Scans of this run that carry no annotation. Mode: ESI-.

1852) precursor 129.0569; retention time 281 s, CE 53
[
51.7692,58
52.7863,80
73.0148,84
78.1526,63
91.9745,100
95.7558,83
]

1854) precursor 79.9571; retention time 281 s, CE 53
[
54.1144,3
71.0634,3
79.9576,100
]

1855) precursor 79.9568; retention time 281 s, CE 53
[
61.8941,3
79.9576,100
]

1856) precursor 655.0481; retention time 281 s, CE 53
[
51.9597,68
80.0479,85
160.0668,87
178.7844,83
255.2958,83
255.8530,100
]

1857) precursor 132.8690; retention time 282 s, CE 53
[
63.8879,15
80.2604,14
105.3599,18
106.7055,17
110.2434,15
132.8694,100
]

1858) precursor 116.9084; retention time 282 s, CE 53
[
65.0487,32
69.0955,36
73.0296,100
99.9267,45
]

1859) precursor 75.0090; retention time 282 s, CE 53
[
52.8183,21
52.8554,19
55.4404,18
60.4810,20
62.6215,23
75.0091,100
]

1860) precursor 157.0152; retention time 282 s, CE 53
[
61.9431,83
81.9125,87
85.0300,100
101.0767,77
]

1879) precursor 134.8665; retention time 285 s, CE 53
[
50.0734,13
86.0279,15
91.9730,60
91.9782,22
99.9269,55
102.0392,18
134.8668,100
]

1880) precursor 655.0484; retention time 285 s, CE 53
[
79.9579,81
89.0732,72
139.1169,83
204.0082,90
307.8304,89
544.7013,100
545.0310,98
]

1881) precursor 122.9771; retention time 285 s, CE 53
[
68.0313,11
79.9577,100
91.9753,17
94.9817,25
122.9771,30
]

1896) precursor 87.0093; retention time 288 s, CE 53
[
51.8966,8
55.4778,9
73.3537,10
87.0093,100
]

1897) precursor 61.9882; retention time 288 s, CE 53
[
61.9882,100
]

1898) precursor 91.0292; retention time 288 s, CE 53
[
63.3361,20
67.7020,21
73.8188,19
79.4260,18
83.2421,23
84.5986,21
91.0294,100
]

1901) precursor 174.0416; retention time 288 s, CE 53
[
58.0297,100
68.0854,33
88.0411,89
95.0723,29
95.1320,26
]

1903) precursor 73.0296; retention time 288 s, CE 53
[
55.1877,48
55.9697,53
60.1971,60
69.8754,51
73.0296,100
]

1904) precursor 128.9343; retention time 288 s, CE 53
[
51.0597,54
56.6766,68
63.7885,66
66.5127,77
84.9438,100
91.6513,63
92.2859,70
96.7324,65
119.4324,76
]

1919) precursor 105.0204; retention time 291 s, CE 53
[
59.0137,16
72.9932,48
75.0090,39
105.0206,100
]

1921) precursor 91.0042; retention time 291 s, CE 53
[
62.8456,67
65.0158,80
82.8302,100
]

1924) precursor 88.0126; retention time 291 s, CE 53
[
55.2674,82
66.0436,90
73.9561,99
74.9465,100
76.8537,99
]

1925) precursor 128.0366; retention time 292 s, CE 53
[
70.9595,29
102.8801,39
112.0462,39
128.0365,100
]

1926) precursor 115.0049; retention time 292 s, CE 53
[
57.6649,71
61.0841,78
80.2700,79
87.8674,100
]

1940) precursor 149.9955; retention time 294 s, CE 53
[
50.6197,61
86.5175,60
92.3212,89
106.0053,84
136.3318,84
149.9956,100
]

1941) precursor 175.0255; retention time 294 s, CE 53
[
56.2227,33
81.7995,33
88.0129,100
91.9732,69
94.6854,41
97.5049,36
110.2496,39
116.8938,39
]

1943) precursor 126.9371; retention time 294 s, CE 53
[
62.4361,49
78.5241,48
91.9761,100
106.2534,59
107.1685,56
]

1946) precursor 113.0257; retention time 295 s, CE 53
[
53.6796,13
56.4265,14
59.1191,14
59.6805,13
60.8565,13
61.3199,12
68.9957,100
69.0346,26
71.3523,12
91.9744,16
]

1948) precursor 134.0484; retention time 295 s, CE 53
[
54.8943,20
72.9620,19
91.9745,23
99.0546,21
107.0375,27
127.0094,23
134.0486,100
]

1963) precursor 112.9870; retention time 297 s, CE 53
[
62.0175,17
68.9958,100
69.0348,37
79.9658,18
]

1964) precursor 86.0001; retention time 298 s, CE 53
[
55.2082,36
70.2894,32
78.7464,33
80.9963,34
86.0002,100
]

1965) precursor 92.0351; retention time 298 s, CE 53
[
73.0916,25
80.8930,25
86.9332,26
92.0354,100
]

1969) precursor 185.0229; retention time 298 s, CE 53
[
51.8555,60
54.3565,69
55.8115,72
60.9025,90
65.4029,79
77.3533,76
87.6731,76
125.9596,84
139.8092,90
165.7151,100
]

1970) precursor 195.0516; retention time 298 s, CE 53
[
50.2612,76
52.6584,82
54.6583,85
58.8747,74
63.0230,88
69.2227,86
69.5907,99
74.4641,87
104.4988,100
105.8595,91
170.2106,92
]

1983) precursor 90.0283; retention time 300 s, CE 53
[
52.2584,3
54.9578,3
72.0175,3
90.0285,100
]

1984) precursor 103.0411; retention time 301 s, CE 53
[
57.0344,54
57.9474,19
59.0137,73
73.0297,24
88.9749,20
103.0411,100
]

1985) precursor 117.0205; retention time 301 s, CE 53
[
54.0003,28
54.0265,26
68.9753,34
73.0298,100
99.9271,80
]

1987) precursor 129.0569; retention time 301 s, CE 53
[
58.0297,100
60.2820,70
82.6569,86
88.0408,85
]

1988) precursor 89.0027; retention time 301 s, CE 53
[
71.0139,100
87.0093,61
]

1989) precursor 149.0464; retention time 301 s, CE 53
[
53.4600,91
66.3614,86
66.5199,100
72.5052,92
78.6379,96
111.4930,99
132.0221,98
]

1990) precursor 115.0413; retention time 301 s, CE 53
[
51.8619,48
54.1093,52
59.0256,71
61.2929,61
71.0140,100
73.8000,67
89.0271,66
92.3130,65
94.8256,60
103.2945,66
]

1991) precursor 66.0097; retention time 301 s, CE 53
[
58.2311,6
58.8652,5
61.1785,5
66.0097,100
]

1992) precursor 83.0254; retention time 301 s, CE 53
[
62.9321,49
68.0771,45
72.9909,37
83.0255,100
]

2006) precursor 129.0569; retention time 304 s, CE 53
[
65.4587,72
70.3112,78
73.1265,89
85.0464,73
91.9739,100
114.6131,68
]

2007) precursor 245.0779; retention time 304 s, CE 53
[
58.0295,100
59.0137,41
78.9581,41
84.0094,61
91.9760,44
96.9367,41
155.0482,50
245.0777,78
]

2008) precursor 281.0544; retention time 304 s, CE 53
[
55.6525,100
58.5933,79
77.6160,79
85.5441,93
123.2539,84
124.3381,95
197.5981,95
212.4127,100
]

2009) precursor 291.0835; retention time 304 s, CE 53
[
65.0019,56
91.9725,100
158.9341,80
257.2397,91
]

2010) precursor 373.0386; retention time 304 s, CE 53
[
87.0093,100
91.9733,26
101.8757,27
115.0985,30
]

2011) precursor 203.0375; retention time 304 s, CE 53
[
91.9761,36
96.0738,21
115.0220,100
138.8622,20
203.0380,70
]

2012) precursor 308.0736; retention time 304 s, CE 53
[
61.9882,100
73.0986,27
78.9537,28
91.9770,39
171.0501,35
242.7903,31
]

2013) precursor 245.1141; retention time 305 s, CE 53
[
58.0295,100
59.0138,31
70.0298,29
79.9267,27
84.0095,62
152.8094,29
155.0469,47
173.0652,33
245.1148,94
]

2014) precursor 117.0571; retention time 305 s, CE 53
[
71.0504,32
73.0296,78
99.9267,100
117.0572,38
]

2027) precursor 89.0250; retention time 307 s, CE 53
[
71.0139,3
87.0092,2
89.0250,100
]

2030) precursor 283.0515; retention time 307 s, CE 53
[
54.6593,52
84.5342,50
91.9752,100
96.7362,49
112.2439,57
120.7353,53
149.2635,58
199.8432,54
]

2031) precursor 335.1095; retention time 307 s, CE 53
[
51.8402,41
82.2612,53
89.0249,100
93.4525,45
211.5151,52
309.0480,55
]

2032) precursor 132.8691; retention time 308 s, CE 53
[
59.4340,18
67.5537,25
132.8690,100
]

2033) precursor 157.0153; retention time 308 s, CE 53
[
54.0713,65
64.0386,74
69.0346,95
74.0550,69
91.9734,100
109.9256,86
]

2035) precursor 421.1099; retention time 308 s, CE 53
[
87.0093,100
104.9554,71
144.1515,58
175.0256,89
362.2395,71
]

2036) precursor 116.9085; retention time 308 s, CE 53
[
52.9010,35
73.0295,54
99.9268,100
]

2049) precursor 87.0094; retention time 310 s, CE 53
[
54.9779,6
83.2551,6
87.0093,100
]

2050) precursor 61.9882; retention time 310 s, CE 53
[
61.9883,100
]

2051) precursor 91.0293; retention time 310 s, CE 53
[
50.2396,21
74.7226,29
91.0294,100
]

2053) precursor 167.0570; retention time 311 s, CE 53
[
62.3749,71
68.3290,77
79.6520,75
83.4178,100
99.4964,75
116.7943,85
141.8775,84
]

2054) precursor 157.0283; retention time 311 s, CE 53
[
69.0346,100
85.0300,87
91.9762,83
101.9506,46
128.9960,65
]

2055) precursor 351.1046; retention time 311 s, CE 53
[
56.0261,35
56.0293,44
91.9739,100
105.0207,63
162.1692,44
]

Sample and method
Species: Rattus norvegicus
MS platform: Thermo Q Exactive Orbitrap
Study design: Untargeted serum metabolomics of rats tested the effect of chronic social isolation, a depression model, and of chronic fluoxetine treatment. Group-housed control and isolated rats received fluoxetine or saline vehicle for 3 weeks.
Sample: material: serum; dose: 15 mg/kg/day; treatment: fluoxetine; health: chronic social isolation (depression model); time: 3 weeks treatment
Study: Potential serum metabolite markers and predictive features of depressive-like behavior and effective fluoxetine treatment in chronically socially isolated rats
